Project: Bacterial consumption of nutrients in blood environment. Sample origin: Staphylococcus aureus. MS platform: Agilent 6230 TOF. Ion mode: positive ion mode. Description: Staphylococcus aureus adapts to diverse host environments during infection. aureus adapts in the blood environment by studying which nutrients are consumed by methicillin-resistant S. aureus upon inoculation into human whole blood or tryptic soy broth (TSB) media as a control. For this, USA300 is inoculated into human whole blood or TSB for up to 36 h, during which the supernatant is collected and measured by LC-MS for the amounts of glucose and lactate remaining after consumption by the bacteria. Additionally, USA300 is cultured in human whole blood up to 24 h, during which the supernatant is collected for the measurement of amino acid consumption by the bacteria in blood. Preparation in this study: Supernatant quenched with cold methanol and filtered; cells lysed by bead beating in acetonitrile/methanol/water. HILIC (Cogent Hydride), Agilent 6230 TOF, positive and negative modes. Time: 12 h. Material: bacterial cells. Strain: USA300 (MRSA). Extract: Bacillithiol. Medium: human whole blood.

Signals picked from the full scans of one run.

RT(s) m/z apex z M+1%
865 232.110 8.6e3 - -
866 272.091 7.8e3 - -
867 407.723 2.0e4 3 43
867 488.867 1.8e4 - -
867 307.265 1.6e4 - -
867 611.077 1.2e4 - -
867 159.004 8.7e3 - -
868 489.063 2.9e4 - -
868 489.252 2.3e4 - -
868 251.124 2.1e4 - -
868 407.556 1.5e4 3 115
868 687.851 1.2e4 2 121
868 610.829 8.5e3 2 108
868 351.176 8.0e3 - -
869 266.155 1.5e4 - -
869 327.128 1.2e4 - -
869 489.464 1.1e4 - -
869 351.184 9.1e3 - -
869 203.103 7.7e3 - -
870 295.209 1.6e4 - -
870 688.100 1.5e4 2 61
870 354.229 1.2e4 - -
871 714.883 1.5e4 - -
871 307.110 1.4e4 - -
871 246.125 1.0e4 - -
872 132.082 1.6e4 - -
872 285.105 1.2e4 - -
872 686.772 7.9e3 - -
873 714.696 2.0e4 - -
873 251.121 2.0e4 - -
873 248.095 1.2e4 - -
873 238.118 8.5e3 - -
875 295.154 2.7e4 - -
875 223.094 1.6e4 - -
875 295.204 1.5e4 - -
876 249.107 1.4e4 - -
876 216.077 8.7e3 - -
876 715.054 8.7e3 - -
877 237.111 2.3e4 - -
877 158.081 8.7e3 - -
877 251.176 8.4e3 - -
878 311.150 2.0e4 - -
878 279.144 1.3e4 - -
878 603.314 1.2e4 - -
878 188.058 7.9e3 - -
879 112.553 1.2e4 - -
879 603.112 1.1e4 - -
879 756.400 9.6e3 - -
880 248.092 1.1e4 - -
880 170.078 9.6e3 - -
880 142.077 8.6e3 - -
881 210.102 1.9e4 - -
881 293.148 1.8e4 - -
881 232.107 9.5e3 - -
881 857.948 8.1e3 - -
882 857.247 2.1e4 - -
882 213.103 1.0e4 - -
882 857.854 1.0e4 - -
883 857.956 8.7e3 - -
884 302.968 9.0e3 - -
885 264.220 1.9e4 - -
885 203.064 1.6e4 - -
885 263.168 1.0e4 - -
885 624.342 9.5e3 - -
886 182.113 1.6e4 - -
887 250.182 2.9e4 - -
887 171.090 1.4e4 - -
887 213.147 9.0e3 - -
887 323.163 8.3e3 - -
887 277.145 8.0e3 - -
888 235.116 1.4e4 - -
888 302.971 9.1e3 - -
888 254.110 8.6e3 - -
889 283.105 1.8e4 - -
889 717.634 9.5e3 - -
891 84.995 1.4e4 - -
891 265.176 1.3e4 - -
891 783.499 1.1e4 - -
891 1071.448 8.4e3 - -
892 249.104 1.3e4 - -
892 273.168 7.9e3 - -
893 857.661 2.2e4 - -
893 223.095 1.6e4 - -
893 248.097 1.2e4 - -
893 232.104 9.0e3 - -
894 478.763 2.4e4 3 139
894 783.051 9.4e3 - -
894 956.507 8.3e3 - -
895 574.712 2.1e4 - -
895 410.656 2.1e4 - -
895 132.072 1.9e4 - -
895 574.912 1.5e4 - -
895 246.069 1.5e4 - -
895 410.970 1.3e4 - -
895 410.514 1.3e4 - -
895 200.032 8.5e3 - -
896 478.930 3.7e4 3 55
896 574.512 2.7e4 - -
896 410.799 1.9e4 - -
896 574.313 1.8e4 - -
896 714.883 1.6e4 - -
896 718.619 8.2e3 - -
896 964.165 7.8e3 - -
897 717.885 2.3e4 2 64
897 717.639 1.5e4 2 131
897 222.115 1.1e4 - -
897 783.330 7.9e3 - -
898 956.839 1.3e4 3 90
898 115.082 1.1e4 - -
898 857.959 9.4e3 - -
899 132.101 1.4e4 - -
900 952.732 1.4e4 - -
900 262.099 9.6e3 - -
900 272.092 8.3e3 - -
901 205.060 1.4e4 - -
901 281.150 1.2e4 - -
901 248.094 1.1e4 - -
901 246.123 9.9e3 - -
902 159.005 8.6e3 - -
902 200.028 8.2e3 - -
903 182.094 1.5e4 - -
903 205.058 1.1e4 - -
903 170.074 9.3e3 - -
903 263.169 8.6e3 - -
903 517.945 8.1e3 - -
904 251.121 2.0e4 - -
904 357.275 7.9e3 - -
905 297.152 9.8e3 - -
905 159.000 9.3e3 - -
906 251.123 2.1e4 - -
906 161.131 1.5e4 - -
907 952.395 1.6e4 - -
907 235.116 1.4e4 - -
908 171.091 1.3e4 - -
908 236.091 9.3e3 - -
909 223.098 1.5e4 - -
909 149.577 9.4e3 - -
909 191.064 8.3e3 - -
910 92.531 9.3e3 - -
911 215.119 2.0e4 - -
911 222.114 1.1e4 - -
911 62.025 9.9e3 - -
912 132.079 1.8e4 - -
912 229.114 1.6e4 - -
912 327.131 1.2e4 - -
912 783.229 8.6e3 - -
913 952.733 1.5e4 - -
913 238.116 8.5e3 - -
914 249.185 1.2e4 - -
914 281.146 1.1e4 - -
915 279.148 1.3e4 - -
915 277.142 9.5e3 - -
915 952.945 8.7e3 - -
915 781.782 8.2e3 - -
916 857.561 3.0e4 - -
916 779.960 1.5e4 - -
916 295.208 1.5e4 - -
916 192.057 1.2e4 - -
916 248.098 1.0e4 - -
917 779.693 3.6e4 - -
917 779.867 2.2e4 - -
917 293.147 1.9e4 - -
917 781.512 9.5e3 - -
917 263.171 9.0e3 - -
917 273.097 7.7e3 - -
918 235.117 1.4e4 - -
918 857.854 1.1e4 - -
918 263.168 8.8e3 - -
918 302.970 8.8e3 - -
918 859.760 7.9e3 - -
919 223.096 1.5e4 - -
919 780.053 1.0e4 - -
919 1071.573 8.5e3 - -
920 857.462 3.0e4 - -
920 714.964 1.4e4 - -
920 182.111 1.4e4 - -
920 200.034 8.9e3 - -
920 783.236 8.6e3 - -
921 857.658 2.4e4 - -
921 857.755 1.7e4 - -
921 952.956 9.7e3 - -
922 178.125 3.2e4 - -
922 779.781 2.9e4 - -
922 383.153 2.3e4 - -
922 281.150 1.2e4 - -
922 351.181 8.1e3 - -
922 142.080 7.8e3 - -
923 779.694 3.4e4 - -
924 327.128 1.1e4 - -
924 859.659 8.8e3 - -
924 323.173 8.3e3 - -
925 246.068 1.6e4 - -
925 952.386 1.3e4 - -
925 952.842 1.3e4 - -
925 765.400 9.1e3 - -
925 756.403 8.1e3 - -
925 765.199 7.7e3 - -
926 223.092 1.6e4 - -
926 952.624 1.5e4 - -
926 857.953 9.0e3 - -
